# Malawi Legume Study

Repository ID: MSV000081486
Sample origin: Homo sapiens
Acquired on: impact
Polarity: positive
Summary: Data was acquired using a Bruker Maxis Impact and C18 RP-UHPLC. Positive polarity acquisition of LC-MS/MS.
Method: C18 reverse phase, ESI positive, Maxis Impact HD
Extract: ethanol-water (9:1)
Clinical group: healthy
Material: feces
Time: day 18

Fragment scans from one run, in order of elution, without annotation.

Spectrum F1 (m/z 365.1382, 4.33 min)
117.0915(7%); 120.0794(18%); 150.0971(10%); 179.0734(8%); 193.9637(10%); 207.0966(7%); 207.1499(11%); 243.2090(8%); 280.9675(8%); 299.1046(7%); 299.9756(11%); 300.9833(8%); 335.9017(10%); 365.1362(100%)

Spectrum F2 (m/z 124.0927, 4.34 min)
79.0528(56%); 80.0505(75%); 96.0435(81%); 107.0585(91%); 108.0671(87%); 112.9866(63%); 115.9404(100%)

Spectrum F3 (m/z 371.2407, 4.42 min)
133.1006(12%); 149.0587(13%); 179.1033(9%); 200.0007(11%); 276.6963(11%); 296.0002(9%); 309.1395(9%); 312.1628(14%); 330.2015(9%); 336.2166(9%); 348.0135(12%); 357.9699(12%); 369.1860(12%); 371.2423(100%)

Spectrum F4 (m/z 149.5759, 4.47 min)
95.0495(16%); 105.0323(100%); 117.0436(17%); 122.0179(16%); 125.9869(15%); 132.0018(18%); 146.0285(11%)

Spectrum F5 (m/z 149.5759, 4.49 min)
81.0700(23%); 85.0291(37%); 105.0192(36%); 105.0336(100%); 107.0415(34%); 113.0179(35%); 121.0416(23%); 123.0809(34%); 126.0516(28%); 127.0002(29%); 127.0386(50%); 127.9930(24%); 131.9998(30%); 132.9965(27%)

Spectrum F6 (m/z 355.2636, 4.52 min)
122.0615(11%); 123.1180(11%); 131.0850(22%); 143.0852(11%); 157.0967(19%); 175.1113(13%); 179.0057(14%); 197.1181(13%); 213.1648(16%); 226.9571(12%); 247.1748(28%); 287.8065(11%); 341.0007(12%); 355.2651(100%)

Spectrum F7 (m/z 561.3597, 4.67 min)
149.0548(10%); 250.9504(10%); 252.9099(9%); 298.7076(8%); 317.2120(9%); 354.9899(9%); 426.2108(12%); 435.2694(9%); 475.4100(9%); 488.0457(15%); 495.4236(9%); 541.3729(12%); 541.4134(13%); 561.3605(100%)

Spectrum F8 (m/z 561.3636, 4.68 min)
116.9969(5%); 141.0692(5%); 199.1490(5%); 278.0518(6%); 303.9345(5%); 385.3624(7%); 413.0984(6%); 415.2439(5%); 436.8054(5%); 506.2213(5%); 508.0128(6%); 524.3950(5%); 558.9225(6%); 561.3572(100%)

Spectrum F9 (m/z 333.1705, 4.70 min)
95.0507(9%); 107.0905(9%); 115.0512(8%); 136.9306(6%); 149.0312(16%); 149.0597(100%); 150.0585(19%); 160.0763(8%); 167.0308(6%); 221.0245(7%); 272.0127(7%); 277.1076(6%); 279.2342(16%); 323.1142(7%)

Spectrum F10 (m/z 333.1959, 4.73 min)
83.0476(6%); 89.0621(7%); 95.0714(7%); 105.0335(6%); 125.0992(7%); 149.0594(100%); 184.1335(7%); 185.0811(9%); 233.2318(8%); 242.0749(6%); 270.0050(6%); 279.2254(7%); 331.2130(11%); 333.1963(20%)

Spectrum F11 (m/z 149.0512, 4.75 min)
95.0408(28%); 105.0343(100%); 106.0274(38%); 118.9201(33%); 129.9838(53%)

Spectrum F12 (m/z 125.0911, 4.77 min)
85.0353(100%); 110.0087(82%)
